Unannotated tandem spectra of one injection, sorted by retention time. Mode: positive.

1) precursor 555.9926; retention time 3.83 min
80.053|13
87.041|15
89.058|82
117.088|14
124.080|17
131.066|15
133.084|93
155.103|23
166.090|29
177.111|100
188.103|12
199.125|27
210.117|23
221.138|26
265.167|15
302.170|14
353.219|12
393.208|12
548.676|13
549.973|19
551.323|13
554.344|12

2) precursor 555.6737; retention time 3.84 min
80.055|12
89.059|65
102.067|12
117.089|11
124.079|24
133.084|100
144.078|15
155.097|35
166.090|12
177.112|77
188.098|19
199.090|6
199.126|30
210.117|19
221.136|14
232.130|8
243.149|21
254.140|6
272.831|6
309.189|11
393.210|6
408.245|7

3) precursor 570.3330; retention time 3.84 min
89.059|100
117.089|18
131.069|15
133.085|80
144.077|14
166.089|27
177.110|27
188.101|15
210.116|33
221.139|21
232.133|33
243.154|12
254.147|15
265.170|19
276.145|11
294.834|12
309.193|12
562.669|11
563.362|15
564.658|12
568.679|26
570.334|17

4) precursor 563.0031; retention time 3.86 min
80.054|10
87.044|13
89.058|68
102.068|8
117.091|6
124.079|29
133.085|100
144.077|7
146.093|10
155.097|9
164.102|6
168.106|10
177.111|60
199.129|30
219.118|9
221.137|16
232.127|8
243.150|18
265.163|6
276.161|7
295.696|7
304.185|6

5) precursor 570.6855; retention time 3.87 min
89.059|58
121.028|18
126.149|11
133.085|100
144.075|20
155.097|29
166.090|20
177.112|72
178.115|18
188.106|17
199.124|13
203.120|9
215.121|10
217.104|14
220.127|9
221.137|64
243.151|19
265.161|14
266.162|9
283.178|13
353.210|13
419.220|8

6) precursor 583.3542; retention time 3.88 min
80.054|11
87.045|31
89.058|82
102.066|11
133.084|100
144.079|10
146.092|8
155.100|14
166.089|10
177.110|34
188.102|19
210.115|15
221.135|31
232.128|15
243.153|12
300.192|7
302.183|8
354.226|9
551.321|9
577.677|17
578.352|7
579.661|9

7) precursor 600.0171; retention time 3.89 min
89.057|100
124.081|18
131.069|11
133.084|68
144.079|10
155.099|11
166.092|20
168.102|11
177.111|47
188.104|14
199.124|18
210.115|21
254.144|27
265.162|11
276.157|22
570.312|9
586.676|9
591.377|14
592.682|17
593.017|11
594.340|10
598.345|13

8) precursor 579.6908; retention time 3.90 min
87.042|23
89.059|100
102.067|10
113.061|12
117.093|16
124.078|28
133.085|76
134.089|21
146.094|26
155.098|19
159.106|11
160.098|14
167.095|10
175.088|14
177.109|39
192.099|10
212.129|17
221.140|47
243.116|11
260.814|15
393.118|13
475.105|10

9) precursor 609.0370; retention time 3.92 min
80.055|10
87.042|19
89.059|63
102.068|21
124.079|25
133.085|100
146.093|19
155.097|15
175.094|10
177.111|62
180.102|54
188.106|21
190.114|13
199.126|20
210.114|11
221.137|35
243.154|11
254.142|10
303.168|42
304.170|10
309.184|17
606.290|14

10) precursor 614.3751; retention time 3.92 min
89.058|90
102.066|58
124.078|13
133.085|100
144.078|23
159.099|12
166.090|36
168.108|12
177.111|87
180.104|34
188.101|38
199.125|23
221.138|57
243.148|21
265.165|20
278.163|14
301.843|27
303.175|42
374.211|14
541.015|13
609.025|16
612.352|17

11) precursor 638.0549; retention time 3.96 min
80.053|34
89.059|58
119.933|10
133.085|100
161.116|14
168.107|26
177.110|77
188.097|11
190.120|18
199.120|33
221.136|36
222.125|10
243.155|11
265.151|13
292.839|11
294.675|11
396.195|11
430.182|12
485.215|11
504.270|12
585.685|11
634.018|11

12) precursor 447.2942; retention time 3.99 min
138.065|4
144.094|4
208.175|4
239.063|5
249.131|5
256.060|5
258.929|4
271.190|6
272.216|10
272.904|3
291.191|4
327.143|5
332.909|4
374.191|4
383.904|4
410.296|4
427.282|5
428.313|72
429.316|20
437.147|4
445.322|6
447.293|100

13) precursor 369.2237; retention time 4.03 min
89.056|11
117.089|10
159.106|10
171.009|9
175.132|8
190.875|9
191.107|10
194.157|9
213.144|13
222.015|10
249.221|8
250.971|9
253.985|10
279.121|11
285.949|8
309.843|11
349.010|9
351.243|15
353.263|10
367.139|38
367.254|8
369.220|100

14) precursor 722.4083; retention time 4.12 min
113.050|7
121.109|7
133.085|8
155.096|7
273.167|13
277.161|8
285.128|7
325.158|11
356.160|7
357.209|10
411.249|7
431.220|7
433.030|8
438.240|7
481.322|9
491.678|7
535.742|11
571.164|12
662.097|9
720.401|23
720.484|9
722.408|100

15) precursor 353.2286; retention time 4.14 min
81.066|7
93.070|6
105.069|6
117.060|8
119.088|7
121.100|5
180.098|6
192.978|6
203.119|7
205.106|7
235.136|6
245.171|6
251.179|9
263.169|8
283.092|6
293.136|6
295.185|8
306.096|7
329.012|6
339.199|10
351.254|8
353.226|100

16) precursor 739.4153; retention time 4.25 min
87.024|7
89.060|20
133.083|7
149.098|7
155.098|6
220.023|7
221.136|6
243.152|7
281.171|11
295.141|8
359.224|11
379.252|6
381.203|100
382.209|37
385.190|6
416.195|7
427.692|7
451.702|7
532.579|8
575.285|6
585.677|8
605.291|7

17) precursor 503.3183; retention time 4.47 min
93.067|9
107.084|14
142.055|10
177.110|11
219.140|10
243.080|9
248.201|10
251.162|9
261.136|10
269.181|9
286.249|8
302.147|9
303.119|9
357.177|9
373.062|9
400.120|8
442.299|10
471.321|9
494.297|9
498.367|11
501.292|10
503.320|100

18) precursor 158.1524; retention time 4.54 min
74.930|6
128.983|7
135.941|10
142.071|7
158.156|100

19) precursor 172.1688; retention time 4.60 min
125.957|6
131.929|14
148.971|7
150.011|5
158.077|5
172.168|100

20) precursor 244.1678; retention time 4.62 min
98.976|9
146.061|8
159.070|37
165.110|10
165.164|8
167.104|6
173.079|8
177.004|14
204.071|9
208.176|10
233.126|10
244.167|100

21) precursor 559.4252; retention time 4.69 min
117.090|100
133.090|38
175.132|79
194.997|21
213.126|21
217.202|21
221.131|20
233.179|60
291.214|24
327.269|22
340.220|22
396.219|21
481.266|25
484.970|21
488.770|23
499.298|25
541.402|66
542.379|22
556.205|21
556.240|23
557.292|71
559.417|34

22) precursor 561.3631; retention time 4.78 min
89.060|9
101.049|9
162.135|7
164.102|9
174.049|8
204.148|8
210.116|9
230.164|7
237.140|7
245.143|8
263.160|7
284.085|7
312.086|7
323.184|13
423.225|8
473.295|12
523.262|8
536.818|7
552.209|9
558.849|8
559.236|10
561.367|100

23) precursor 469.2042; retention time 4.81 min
105.068|10
119.084|5
147.116|20
153.977|5
161.127|5
170.121|5
203.138|6
229.117|5
230.049|5
298.095|6
347.193|6
357.681|8
373.137|8
390.270|6
407.202|27
409.185|20
417.184|6
426.235|7
436.721|7
457.909|22
467.222|14
469.208|100

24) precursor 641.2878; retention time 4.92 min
89.060|8
124.082|3
133.084|8
164.103|3
177.109|4
215.121|3
221.136|3
254.140|3
313.275|7
321.160|2
323.154|4
343.133|100
344.132|13
345.134|8
361.144|12
393.208|3
429.112|3
538.277|3
592.053|3
639.300|5
639.354|4
641.283|11

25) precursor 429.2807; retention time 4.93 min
89.062|8
111.114|5
118.079|5
132.097|5
133.063|24
156.108|6
176.960|9
239.159|6
249.178|5
287.037|10
301.140|5
308.182|6
325.215|6
355.130|9
376.094|6
391.655|6
403.154|6
415.275|7
422.858|7
427.251|8
427.297|8
429.282|100

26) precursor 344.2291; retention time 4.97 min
91.054|4
121.064|100
121.102|5
122.067|9
123.115|4
135.079|7
135.115|37
136.118|6
147.079|8
159.080|4
161.095|15
163.149|12
173.096|5
187.110|5
267.169|6
269.190|49
270.193|12
297.217|24
298.227|4
307.210|6
325.213|21
344.232|10

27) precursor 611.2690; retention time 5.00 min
96.049|10
117.091|8
119.088|13
133.091|12
143.086|13
185.135|9
193.056|8
214.124|8
229.150|9
232.132|9
248.187|9
325.158|10
371.184|8
429.854|10
431.201|9
447.206|10
491.223|23
551.246|36
577.138|18
578.133|13
609.290|8
611.267|100

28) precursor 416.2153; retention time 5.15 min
117.072|3
119.084|100
120.089|12
129.054|2
135.079|19
281.137|4
416.214|4

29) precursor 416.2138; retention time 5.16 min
107.085|3
119.085|100
120.088|16
134.071|3
135.078|11
281.130|3
357.145|3
389.203|2
397.431|2
413.198|2

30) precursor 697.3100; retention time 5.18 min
115.048|8
153.073|13
177.106|8
186.139|9
213.983|8
256.180|13
305.158|8
316.138|8
339.197|10
357.139|10
398.216|9
408.853|9
457.231|8
517.250|12
550.677|13
577.261|26
581.637|9
635.271|9
637.283|23
689.028|10
694.442|16
697.306|100

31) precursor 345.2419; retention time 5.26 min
83.053|6
95.015|6
97.066|10
109.064|11
123.116|6
139.971|8
149.125|6
163.077|5
191.178|6
223.166|7
253.197|11
271.203|12
281.230|6
282.212|6
298.200|5
299.232|6
299.270|6
311.182|7
325.259|7
327.238|10
343.266|10
345.242|100

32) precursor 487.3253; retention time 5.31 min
89.047|8
119.087|10
133.102|9
159.115|9
203.050|8
215.177|12
225.026|11
233.186|13
266.189|11
277.001|9
353.229|26
383.090|9
413.250|11
419.171|15
421.138|24
426.147|16
437.190|9
444.156|24
447.156|8
449.152|10
484.248|10
487.321|100

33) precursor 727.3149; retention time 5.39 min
133.086|11
151.118|12
171.114|10
225.162|25
226.164|11
285.186|11
287.687|10
372.167|11
413.266|21
415.294|9
570.306|11
593.334|12
605.311|11
606.309|9
607.266|13
665.316|21
666.324|12
667.286|43
667.334|9
669.309|10
725.342|52
727.320|100

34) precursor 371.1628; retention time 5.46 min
87.054|6
93.068|10
145.014|8
146.035|8
182.968|6
192.097|7
215.081|6
233.068|6
244.176|6
249.178|7
255.097|6
304.153|6
320.039|6
320.690|7
323.235|6
329.213|7
346.208|7
347.202|9
351.965|8
352.297|6
357.182|6
371.164|100

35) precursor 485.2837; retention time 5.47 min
133.082|9
139.149|9
155.007|14
155.136|8
171.978|8
173.020|9
173.149|11
174.111|8
205.092|9
240.994|12
245.164|9
313.273|100
314.281|19
387.155|10
401.160|17
419.182|22
427.255|9
437.181|18
448.182|8
469.201|11
482.278|9
483.297|11

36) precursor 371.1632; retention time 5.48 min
81.028|8
117.033|9
133.063|8
135.113|7
145.063|7
147.077|6
149.133|9
157.065|6
159.116|8
161.091|7
187.104|6
191.177|9
247.925|7
258.940|6
269.123|7
294.149|6
295.949|7
328.201|12
338.996|6
346.196|7
353.934|6
371.163|100

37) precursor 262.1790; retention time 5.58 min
120.125|9
158.096|5
173.099|4
214.121|5
229.147|41
230.155|15
244.168|100
245.128|4
245.171|16
246.145|6
262.177|76

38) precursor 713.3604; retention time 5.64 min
117.094|7
146.104|7
166.086|7
168.105|7
175.141|8
209.123|8
221.134|12
243.151|8
277.185|9
309.197|8
350.179|7
371.126|7
371.162|100
372.160|14
385.176|72
386.180|12
387.185|8
403.217|7
596.655|8
630.765|9
675.422|8
711.351|8

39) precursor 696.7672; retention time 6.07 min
85.099|13
87.043|17
89.058|57
133.084|60
147.083|16
177.110|51
221.136|15
232.126|14
247.203|14
255.210|17
311.201|18
451.229|12
495.261|14
517.280|15
577.296|29
637.324|50
638.324|16
689.430|16
690.750|12
694.773|57
695.103|54
696.759|100

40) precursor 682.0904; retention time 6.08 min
85.100|16
87.042|14
89.058|51
124.079|10
131.070|12
133.084|52
166.090|16
177.111|54
199.127|14
221.138|33
232.128|10
247.206|13
254.142|17
265.164|13
291.229|25
355.726|10
451.231|21
676.069|20
678.943|16
680.098|42
680.435|51
682.083|100

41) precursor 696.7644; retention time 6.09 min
85.100|21
87.043|18
89.058|41
133.085|61
144.077|26
175.097|13
177.113|56
199.123|17
232.131|13
243.154|12
247.206|26
291.230|19
407.197|16
451.229|21
577.301|21
637.318|16
638.319|12
689.091|17
693.453|15
694.775|39
695.109|50
696.760|100

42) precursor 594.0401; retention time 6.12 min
85.100|21
87.042|12
89.058|69
121.065|18
124.079|17
133.085|100
165.089|13
166.088|15
177.111|62
188.101|13
199.123|15
210.114|15
221.139|26
232.128|18
247.206|19
291.231|25
333.215|19
407.203|16
451.227|13
495.256|15
592.382|14
594.032|40

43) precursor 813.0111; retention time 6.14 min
85.100|6
87.042|6
89.058|13
131.068|6
133.085|24
175.097|4
177.111|21
199.126|7
221.138|11
243.150|10
247.205|10
265.161|5
287.177|7
291.230|15
309.191|4
407.205|4
451.230|5
802.026|4
802.522|4
810.536|46
811.036|45
813.011|100

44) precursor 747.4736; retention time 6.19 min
85.100|8
87.042|11
89.059|30
121.064|16
124.081|8
133.085|53
166.090|9
177.112|39
221.138|18
247.205|25
265.162|10
291.231|20
309.190|8
407.205|8
451.232|11
736.476|8
738.457|9
738.968|9
744.493|36
744.997|46
745.497|26
747.473|100

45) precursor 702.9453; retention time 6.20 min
85.100|4
87.042|5
89.058|22
121.064|7
131.070|6
133.084|29
175.095|5
177.111|14
199.126|5
221.139|9
227.200|5
243.151|8
247.206|11
265.163|6
291.230|13
407.204|5
692.456|8
694.432|11
694.936|6
700.469|30
700.972|24
702.947|100

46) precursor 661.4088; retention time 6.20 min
85.102|8
87.043|9
89.058|34
121.064|9
131.068|6
133.085|49
144.075|7
147.080|6
155.098|6
177.111|36
199.126|11
221.138|17
243.151|9
247.204|17
265.168|12
291.232|19
451.231|8
650.407|23
650.904|11
651.418|8
658.920|100
659.422|87

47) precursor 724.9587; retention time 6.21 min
87.043|4
89.059|24
102.067|4
121.064|9
131.067|4
133.085|22
147.079|4
165.091|5
175.092|4
177.112|17
221.139|14
247.207|9
265.162|7
291.233|14
407.202|4
713.968|8
714.462|7
716.444|8
716.959|5
722.488|32
722.979|29
724.959|100

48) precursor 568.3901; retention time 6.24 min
80.053|30
85.100|52
89.059|54
121.064|36
133.085|100
177.111|64
188.104|42
221.138|25
227.199|62
232.129|27
247.202|47
276.154|24
291.231|62
407.204|38
451.230|35
559.874|42
562.354|91
562.863|29
565.300|49
565.996|48
566.322|30
568.386|48

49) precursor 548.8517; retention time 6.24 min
85.101|36
89.058|83
121.063|28
127.146|25
133.085|95
165.090|39
166.091|29
177.110|77
199.124|32
210.117|20
221.136|22
247.206|31
291.231|41
311.207|22
451.229|20
477.269|27
477.775|21
537.867|23
538.365|20
540.342|69
540.844|45
548.851|100

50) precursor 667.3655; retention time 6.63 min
89.058|6
124.081|5
133.084|10
135.117|5
157.084|6
175.146|4
325.273|6
427.285|4
487.307|11
545.327|5
547.324|21
549.331|4
605.354|6
606.380|4
607.347|28
608.348|9
663.464|5
664.434|6
664.474|9
664.547|4
665.382|30
667.372|100

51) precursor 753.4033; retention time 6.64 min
133.083|5
135.115|5
173.129|5
242.285|4
276.158|4
453.299|10
454.303|5
491.938|5
511.334|4
513.315|12
514.320|7
573.338|11
574.351|5
633.356|10
634.380|3
693.375|20
694.386|6
750.451|4
751.414|19
751.519|23
751.811|3
753.404|100

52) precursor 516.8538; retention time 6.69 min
85.099|22
89.060|79
111.116|13
133.084|100
142.094|13
166.091|25
175.131|13
177.116|27
188.101|21
221.134|24
232.129|20
252.145|14
252.174|17
271.251|15
333.195|19
417.242|30
418.245|19
486.328|15
498.338|13
508.351|29
508.851|16
515.331|13

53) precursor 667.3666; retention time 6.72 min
85.100|1
89.058|2
124.082|2
133.084|5
146.092|1
177.111|2
188.100|1
232.129|2
265.165|1
427.286|1
487.301|1
547.319|2
607.345|6
663.469|4
664.098|2
664.373|1
664.467|9
665.091|4
665.388|26
665.463|7
665.762|3
667.367|100

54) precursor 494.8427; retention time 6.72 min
85.100|23
89.058|100
117.089|13
123.113|12
133.086|27
177.110|36
188.103|16
227.240|11
254.145|16
301.216|19
316.295|12
375.249|44
392.750|19
395.231|11
396.229|14
433.296|22
435.271|46
483.822|12
483.853|12
486.330|53
486.829|25
493.316|53

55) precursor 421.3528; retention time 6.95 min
83.083|11
85.102|17
89.012|13
89.058|81
107.067|21
111.102|11
114.137|9
128.145|13
133.085|70
134.087|13
135.115|10
153.027|15
177.116|15
195.123|11
227.235|15
239.148|100
240.154|19
255.235|38
279.195|10
333.291|10
367.180|10
406.326|11

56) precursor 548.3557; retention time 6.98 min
89.057|7
117.090|6
133.083|11
144.079|5
155.098|10
157.104|4
177.115|28
210.117|11
235.201|4
257.068|4
283.175|5
285.279|8
361.202|4
395.269|5
439.751|4
457.311|5
537.867|4
540.980|4
545.367|5
545.879|6
546.380|12
548.356|100

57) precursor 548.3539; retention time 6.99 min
89.059|6
117.088|6
124.081|4
125.085|4
133.086|19
144.076|8
146.099|4
177.103|6
188.106|5
199.125|4
308.234|6
325.213|4
333.189|5
439.257|5
475.300|4
537.367|7
537.867|5
540.387|4
545.842|5
545.874|10
546.375|9
548.356|100

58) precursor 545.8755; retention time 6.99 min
81.029|52
85.100|30
89.058|100
117.091|70
118.097|23
133.084|48
141.162|51
176.129|22
186.124|58
221.141|20
233.137|36
243.151|27
254.146|51
276.152|26
307.270|24
329.308|27
439.249|22
487.319|26
535.879|45
537.365|82
537.869|24
545.876|62

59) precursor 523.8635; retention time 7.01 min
89.058|100
133.084|84
155.104|27
166.090|41
175.089|18
177.113|17
210.114|24
232.129|37
254.139|53
275.231|18
276.156|35
277.170|20
330.320|20
373.206|26
403.292|24
417.236|76
417.738|22
420.235|22
463.307|41
515.348|64
515.856|37
523.869|24

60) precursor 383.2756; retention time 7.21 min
93.069|7
103.040|6
107.083|11
137.136|8
143.013|5
189.022|6
191.180|6
282.290|5
305.281|17
306.292|6
321.197|5
323.197|5
363.311|6
368.350|4
381.327|8
383.277|100

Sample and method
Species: Homo sapiens
Acquired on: maXis impact HD
Study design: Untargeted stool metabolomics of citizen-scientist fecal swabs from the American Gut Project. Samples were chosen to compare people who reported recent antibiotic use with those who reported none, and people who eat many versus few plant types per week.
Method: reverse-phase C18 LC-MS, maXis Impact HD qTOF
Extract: 90% ethanol-water
Material: stool (fecal swab)
Study: American Gut Phase 1 - Metabolomics
Repository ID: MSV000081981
